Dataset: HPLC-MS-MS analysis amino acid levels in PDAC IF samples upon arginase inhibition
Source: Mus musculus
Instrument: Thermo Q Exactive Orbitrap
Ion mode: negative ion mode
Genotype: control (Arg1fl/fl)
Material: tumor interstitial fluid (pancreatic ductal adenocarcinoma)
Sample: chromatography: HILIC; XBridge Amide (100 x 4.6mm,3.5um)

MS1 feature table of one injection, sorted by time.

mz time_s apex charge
75.0282 620 2.0e4 -
99.0062 622 6.7e5 -
82.0024 622 1.3e5 -
428.0687 622 1.2e5 -
142.0154 622 8.5e4 -
319.9923 622 8.0e4 -
215.0149 622 6.7e4 -
125.0434 622 5.6e4 -
246.9812 622 4.7e4 -
76.9702 622 4.5e4 -
280.2364 622 2.7e4 -
97.0406 622 2.2e4 -
265.0748 623 5.8e5 1
143.9915 623 2.9e5 -
120.0166 623 2.2e5 -
180.0379 623 1.7e5 -
181.0717 623 1.4e5 -
222.0295 623 1.1e5 -
197.0487 623 1.1e5 -
281.0516 623 7.2e4 -
122.0249 623 5.8e4 -
301.0518 623 5.8e4 -
267.0906 623 4.8e4 -
137.0280 623 4.6e4 -
129.0195 625 4.6e5 1
141.0634 625 3.9e5 -
196.9943 625 3.0e5 -
141.3691 625 2.6e5 -
324.0832 625 2.4e5 -
233.0302 625 1.2e5 -
124.0075 625 1.1e5 -
88.8492 625 9.1e4 -
148.0614 625 5.3e4 -
207.0511 625 4.8e4 -
140.2406 625 3.4e4 -
91.0506 625 3.1e4 -
257.0155 625 2.6e4 -
94.9906 625 2.4e4 -
133.0143 626 6.4e5 -
154.0623 626 3.6e5 -
163.0735 626 3.5e5 -
146.9658 626 2.2e5 -
174.0019 626 1.7e5 -
190.0356 626 1.1e5 -
227.0593 626 8.6e4 -
123.0614 626 6.4e4 -
254.9678 626 5.6e4 -
121.9440 626 4.1e4 -
124.0195 626 3.4e4 -
241.0305 626 3.2e4 -
162.0771 626 3.1e4 -
344.9587 626 1.7e4 -
274.1407 626 1.6e4 -
129.0194 628 6.2e5 1
173.0043 628 3.2e5 -
158.9119 628 2.2e5 -
118.0510 628 2.0e5 -
135.0300 628 1.8e5 -
119.9469 628 1.2e5 -
215.0328 628 1.1e5 -
165.0405 628 9.9e4 -
104.0353 628 9.1e4 -
293.0284 628 9.1e4 -
145.0616 628 8.7e4 -
226.0123 628 7.9e4 -
114.9363 628 6.2e4 -
146.9827 628 5.9e4 -
108.0424 628 5.1e4 -
155.0464 628 4.7e4 -
131.0463 628 4.4e4 -
422.0605 628 4.1e4 -
120.0127 628 4.0e4 -
140.9808 628 3.7e4 -
228.0094 628 3.4e4 -
295.0255 628 3.4e4 -
101.9808 628 2.8e4 -
185.0122 628 2.6e4 -
136.1000 628 2.5e4 -
119.0306 628 2.3e4 -
78.9593 629 5.2e5 -
173.0092 629 3.7e5 1
160.9114 629 2.1e5 -
130.9573 629 1.2e5 -
175.0013 629 1.2e5 -
60.0198 629 4.7e4 -
197.9704 629 4.6e4 -
74.9621 629 3.1e4 -
158.9393 629 2.7e4 -
285.2709 629 2.5e4 -
85.0047 629 2.0e4 -
281.0308 629 1.7e4 -
208.9858 631 4.4e5 1
132.9530 631 1.0e5 -
169.8776 631 6.8e4 -
188.0201 631 4.7e4 -
112.9880 631 3.2e4 -
125.8991 631 2.6e4 -
143.0542 631 1.9e4 -
418.0180 631 1.6e4 -
236.9531 631 1.6e4 -
74.0249 632 7.8e5 -
98.9718 632 3.9e5 -
167.8776 632 8.7e4 -
127.9989 632 3.7e4 -
137.0242 632 3.1e4 -
110.0723 632 2.7e4 -
96.9954 632 1.4e4 -
237.9887 634 1.3e5 -
89.0150 634 5.8e4 -
89.2003 634 4.2e4 -
124.9994 634 4.2e4 -
116.9346 634 3.4e4 -
171.8744 634 2.2e4 -
100.0403 634 1.9e4 -
300.0386 634 1.7e4 -
216.9281 634 1.6e4 -
167.0210 635 3.5e4 -
217.0298 635 3.5e4 -
156.9254 635 2.0e4 -
89.0438 637 8.4e4 -
89.0340 637 5.6e4 -
242.0915 637 2.5e4 -
314.9806 637 2.3e4 -
186.1136 637 1.7e4 -
141.0125 638 3.0e5 -
340.0573 638 7.9e4 -
133.0085 638 4.4e4 -
346.0558 638 1.6e4 -
154.9282 640 4.4e4 -
136.8629 640 2.3e4 -
133.0066 640 2.1e4 -
83.0142 640 2.0e4 -
225.9938 640 1.7e4 -
88.6343 640 1.5e4 -
323.0780 641 6.1e4 -
125.9003 641 4.2e4 -
362.0391 641 3.8e4 -
405.0816 641 1.9e4 -
133.0553 642 2.6e4 -
140.0174 642 2.1e4 -
162.0490 642 1.7e4 -
174.0409 642 1.4e4 -
115.0037 644 4.9e5 1
141.0633 644 8.5e4 -
119.0394 644 2.6e4 -
132.9727 644 2.5e4 -
127.8974 644 2.3e4 -
176.9360 644 2.0e4 -
89.0478 645 9.5e4 -
89.0339 645 6.2e4 -
101.0243 647 7.0e5 -
218.0354 647 1.5e5 -
132.0304 647 1.3e5 -
159.9923 647 2.8e4 -
241.2173 647 2.1e4 -
378.0130 647 1.8e4 -
143.0541 647 1.4e4 -
169.0466 648 7.2e4 -
425.1464 648 4.8e4 -
148.0335 648 3.4e4 -
133.0565 648 2.6e4 -
242.0669 648 2.5e4 -
96.9663 648 2.4e4 -
214.9223 648 1.9e4 -
165.0669 648 1.7e4 -
168.9909 648 1.7e4 -
146.0249 648 1.7e4 -
144.9733 648 1.5e4 -
140.9705 650 8.7e4 -
122.0248 650 5.1e4 -
150.0021 650 1.8e4 -
280.0357 651 9.7e4 -
92.0346 651 8.8e4 -
125.9001 651 4.7e4 -
229.0118 651 3.3e4 -
272.0902 651 2.9e4 -
178.8422 651 2.5e4 -
132.9732 651 2.4e4 -
200.0199 651 2.2e4 -
179.1053 651 1.5e4 -
142.9986 653 3.1e5 -
88.6343 653 2.0e4 -
89.4172 653 1.9e4 -
76.9702 653 1.8e4 -
234.9204 653 1.5e4 -
115.0208 653 1.4e4 -
122.9854 654 8.1e4 -
332.0592 654 3.1e4 -
98.9718 656 6.5e5 -
78.9593 656 4.3e5 -
223.9967 656 4.6e4 -
109.0043 656 2.0e4 -
224.0856 656 1.5e4 -
146.0458 657 8.4e4 -
133.0196 657 7.0e4 -
174.9470 657 6.3e4 -
242.0927 657 2.8e4 -
137.0248 657 2.4e4 -
460.0161 657 2.3e4 -
306.0765 657 2.0e4 -
398.0316 657 1.8e4 -
140.0175 657 1.7e4 -
301.0514 657 1.4e4 -
194.9466 659 1.1e5 -
228.0642 659 1.0e5 -
198.9085 659 8.6e4 -
356.1038 659 4.9e4 -
254.9602 659 2.1e4 -
123.0564 659 2.0e4 -
193.0240 659 1.9e4 -
137.0406 659 1.5e4 -
108.0294 659 1.5e4 -
220.0325 660 4.4e4 -
398.8247 660 2.4e4 -
218.1113 660 1.4e4 -
89.0220 662 2.3e5 -
89.0153 662 6.4e4 -
133.0094 662 6.3e4 -
75.0282 662 1.8e4 -
138.0562 662 1.7e4 -
89.0341 663 5.6e4 -
89.0477 665 1.0e5 -
417.0255 665 3.6e4 -
167.0209 665 3.3e4 -
159.1028 665 2.5e4 -
130.0924 665 2.0e4 -
155.0084 665 1.6e4 -
142.9986 666 3.1e5 1
151.0514 666 1.7e4 -
185.1184 666 1.5e4 -
141.0115 668 1.1e5 -
89.0346 668 6.1e4 -
132.9546 668 3.4e4 -
120.0699 669 2.9e5 -
134.8948 669 2.2e5 -
88.8494 669 7.1e4 -
236.0047 669 3.0e4 -
135.8947 669 2.7e4 -
253.0928 671 1.9e4 -
125.9001 672 4.5e4 -
156.9843 672 4.2e4 -
137.0243 672 3.1e4 -
127.9990 672 3.0e4 -
119.0305 672 2.7e4 -
144.0303 672 1.4e4 -
140.9864 674 2.6e4 -
60.9930 674 1.9e4 -
233.1546 674 1.9e4 -
89.0021 675 1.0e5 -
136.8916 675 6.7e4 -
254.0154 675 4.2e4 -
270.7783 675 2.7e4 -
314.9803 675 2.0e4 -
202.9875 675 2.0e4 -
257.0153 675 1.5e4 -
124.9879 675 1.5e4 -
211.9310 675 1.4e4 -
101.0243 677 7.3e5 -
226.9964 677 6.2e5 1
176.8434 677 5.0e4 -
133.0207 677 4.2e4 -
178.8435 677 3.3e4 -
88.6346 677 2.5e4 -
140.2403 677 1.6e4 -
154.9951 678 1.6e4 -
151.0402 678 1.6e4 -
78.9191 678 1.4e4 -
141.0124 680 8.3e4 -
122.0248 680 4.3e4 -
125.9003 680 3.6e4 -
88.9961 680 2.8e4 -
123.0272 680 1.7e4 -
100.9608 680 1.7e4 -
222.9680 680 1.6e4 -
60.0198 681 2.9e4 -
140.9863 683 2.4e4 -
89.2001 684 6.5e4 -
121.0134 686 1.7e4 -
119.0313 688 1.9e4 -
200.9858 688 1.8e4 -
89.0027 689 8.0e4 -
89.0481 689 7.4e4 -
140.9731 689 2.8e4 -
145.0143 690 9.7e4 -
141.0114 690 9.0e4 -
201.1357 690 7.0e4 -
89.0341 690 6.6e4 -
89.0151 690 5.8e4 -
156.9857 690 3.4e4 -
288.9087 690 2.6e4 -
186.1136 690 1.7e4 -
137.1046 692 7.4e5 -
78.9593 692 2.1e5 -
158.9931 692 1.5e5 -
176.9493 692 1.3e5 -
178.9450 692 9.7e4 -
238.9117 692 3.6e4 -
212.9265 692 3.0e4 -
268.7788 692 2.8e4 -
192.9585 692 2.4e4 -
234.9206 692 2.3e4 -
292.8994 692 1.8e4 -
220.9959 692 1.6e4 -
290.9037 692 1.6e4 -
260.9524 692 1.5e4 -
254.9740 692 1.4e4 -
236.9160 693 2.8e4 -
89.4173 693 2.4e4 -
296.9373 693 1.8e4 -
330.9559 693 1.7e4 -
294.9417 693 1.6e4 -
74.0249 695 6.1e5 -
89.1129 695 6.7e4 -
125.8998 695 3.8e4 -
141.1928 695 2.2e4 -
99.9714 697 3.7e4 -
100.9687 697 2.6e4 -
121.0140 697 1.7e4 -
89.0341 698 8.1e4 -
133.0091 698 5.2e4 -
140.9862 698 2.3e4 -
143.0543 698 1.7e4 -
101.0243 701 6.1e5 -
87.0090 701 4.7e5 -
147.0299 701 4.7e5 -
135.0298 701 1.0e5 -
209.0302 701 8.2e4 -
85.0082 701 2.6e4 -
187.0613 701 2.1e4 -
140.9983 701 1.9e4 -
120.0127 701 1.5e4 -
74.0249 702 6.4e5 -
141.0120 702 6.1e4 -
296.0827 702 6.0e4 -
306.0765 702 2.0e4 -
61.9899 702 1.7e4 -
132.9969 702 1.4e4 -
60.0200 704 3.3e4 -
185.1185 704 1.6e4 -
218.1113 704 1.5e4 -
156.0305 704 1.5e4 -
197.0552 704 1.4e4 -
138.0490 705 1.4e5 -
219.0932 705 2.0e4 -
356.1036 705 1.7e4 -
133.0321 705 1.7e4 -
276.1283 707 5.8e4 -
223.0711 707 4.4e4 -
138.1089 707 4.2e4 -
138.0803 707 3.9e4 -
318.0738 707 3.7e4 -
258.0521 707 3.7e4 -
235.0670 707 2.3e4 -
136.0932 707 2.1e4 -
118.9990 707 1.5e4 -
149.0454 707 1.4e4 -
236.0704 708 5.3e5 1
137.0964 708 4.9e5 1
117.0194 708 4.1e5 -
321.1597 708 1.2e5 -
135.0300 708 9.6e4 -
192.0231 708 8.3e4 -
212.0260 708 6.2e4 -
274.0260 708 3.4e4 -
138.8516 708 3.4e4 -
137.3397 708 3.3e4 -
131.0876 708 3.2e4 -
131.0776 708 3.1e4 -
132.0797 708 3.1e4 -
302.0997 708 2.7e4 -
175.0380 708 2.3e4 -
256.9612 708 1.7e4 -
131.1230 708 1.6e4 -
220.0965 710 6.0e5 1
234.0813 710 2.1e5 -
312.0587 710 1.4e5 -
196.0518 710 9.8e4 -
299.1761 710 8.1e4 -
229.0596 710 5.5e4 -
213.0856 710 5.2e4 -
354.1059 710 3.8e4 -
174.0701 710 3.0e4 -
258.1175 710 2.9e4 -
214.0233 710 2.5e4 -
277.1943 710 2.3e4 -
294.0290 710 1.7e4 -
94.9250 711 8.5e4 -
315.1503 711 5.8e4 -
136.0870 711 3.6e4 -
151.0263 711 3.0e4 -
314.0556 711 1.4e4 -
101.0243 713 6.3e5 -
167.0210 713 1.9e5 -
137.7548 713 1.0e5 -
138.2639 713 8.3e4 -
137.9222 713 5.9e4 -
138.1057 713 5.0e4 -
198.0491 713 3.6e4 -
137.3411 713 3.4e4 -
334.0477 713 2.0e4 -
